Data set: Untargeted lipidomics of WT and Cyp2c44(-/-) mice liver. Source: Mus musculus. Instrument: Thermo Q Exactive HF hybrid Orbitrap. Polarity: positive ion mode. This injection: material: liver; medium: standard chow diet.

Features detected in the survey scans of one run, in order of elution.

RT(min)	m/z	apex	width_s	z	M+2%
1.81	372.238	4.1e6	26	1	-
1.81	359.206	3.7e6	22	-	-
1.81	225.185	1.6e6	7	-	-
1.82	304.212	5.7e6	18	1	-
1.82	400.232	4.6e6	32	-	-
1.82	362.253	3.0e6	11	-	-
1.82	332.223	2.4e6	6	-	-
1.82	463.272	1.3e6	38	-	-
1.84	458.274	3.6e6	47	1	-
1.84	443.225	3.4e6	7	-	-
1.84	318.227	2.2e6	23	-	-
1.84	428.263	1.7e6	37	-	-
1.84	326.196	1.4e6	16	-	-
1.84	459.199	9.8e5	5	-	-
1.85	283.190	4.6e6	8	-	-
1.85	297.206	3.5e6	10	-	-
1.85	257.175	3.2e6	7	-	-
1.85	421.243	3.0e6	6	-	-
1.85	528.280	1.8e6	7	-	-
1.85	300.253	1.7e6	3	-	-
1.85	363.238	1.4e6	3	-	-
1.87	258.206	4.4e6	7	-	-
1.87	314.232	4.1e6	7	-	-
1.87	300.217	3.4e6	7	-	-
1.87	265.180	1.2e6	31	-	-
1.88	448.254	8.6e6	31	1	-
1.88	311.185	4.8e6	51	-	-
1.88	494.296	4.7e6	27	1	-
1.88	474.269	4.5e6	34	-	-
1.88	209.153	2.3e6	23	-	-
1.88	403.232	2.1e6	30	-	-
1.88	249.148	1.9e6	9	-	-
1.88	578.317	1.7e6	34	1	-
1.88	460.271	1.5e6	11	-	-
1.88	622.344	1.4e6	25	-	-
1.88	398.253	1.3e6	43	-	-
1.88	401.236	1.0e6	26	-	-
1.89	241.180	4.2e6	9	-	-
1.89	385.221	3.2e6	49	-	-
1.89	276.217	1.7e6	6	-	-
1.89	441.188	1.4e6	19	-	-
1.89	470.274	1.2e6	30	-	-
1.89	447.277	1.0e6	34	-	-
1.89	421.279	9.7e5	4	-	-
1.91	476.285	6.4e6	51	1	-
1.91	325.201	5.2e6	39	-	-
1.91	339.217	2.9e6	14	-	-
1.91	223.169	2.6e6	15	-	-
1.91	401.253	1.6e6	28	-	-
1.91	356.242	1.3e6	27	-	-
1.91	600.321	1.2e6	4	-	-
1.91	301.184	1.1e6	5	-	-
1.92	251.164	3.1e6	29	-	-
1.92	461.274	2.4e6	12	-	-
1.92	304.248	2.1e6	3	-	-
1.92	479.285	1.8e6	8	-	-
1.92	412.269	1.7e6	5	-	-
1.92	501.268	1.6e6	9	-	-
1.92	429.248	1.3e6	12	-	-
1.94	272.186	8.0e6	5	1	-
1.94	279.093	4.5e6	4	-	-
1.94	488.285	4.3e6	27	1	-
1.94	577.281	3.3e6	3	-	-
1.94	564.302	2.9e6	25	1	-
1.94	518.295	2.1e6	49	-	-
1.94	290.232	1.5e6	4	-	-
1.95	260.186	2.5e6	6	-	-
1.95	405.248	1.6e6	8	-	-
1.95	584.329	1.5e6	10	-	-
1.95	267.123	1.5e6	4	-	-
1.96	526.285	5.6e6	6	1	-
1.96	548.306	2.9e6	36	1	-
1.96	500.285	1.2e6	36	-	-
1.96	519.316	9.4e5	10	-	-
1.96	620.329	9.4e5	38	-	-
1.98	358.259	6.0e6	5	-	-
1.98	341.232	4.8e6	5	-	-
1.98	378.249	4.0e6	18	1	-
1.98	348.219	2.7e6	6	-	-
1.98	270.206	1.6e6	5	-	-
1.98	410.238	1.1e6	8	-	-
2.00	348.238	2.4e6	27	-	-
2.00	364.222	1.1e6	10	-	-
2.01	416.264	6.5e6	30	1	-
2.01	330.227	6.3e6	19	1	-
2.01	492.280	5.5e6	42	1	-
2.01	490.300	5.3e6	28	1	-
2.01	344.243	4.3e6	24	1	-
2.01	550.322	3.3e6	60	1	-
2.01	472.290	3.1e6	32	-	-
2.01	369.227	3.1e6	45	-	-
2.01	532.311	3.0e6	55	1	-
2.01	388.269	2.7e6	38	1	-
2.01	402.285	2.7e6	30	-	-
2.01	327.217	2.7e6	27	-	-
2.01	506.260	2.4e6	38	-	-
2.01	566.318	2.3e6	31	1	-
2.01	332.243	2.3e6	25	-	-
2.01	502.300	2.1e6	35	1	41
2.01	442.279	1.8e6	43	-	-
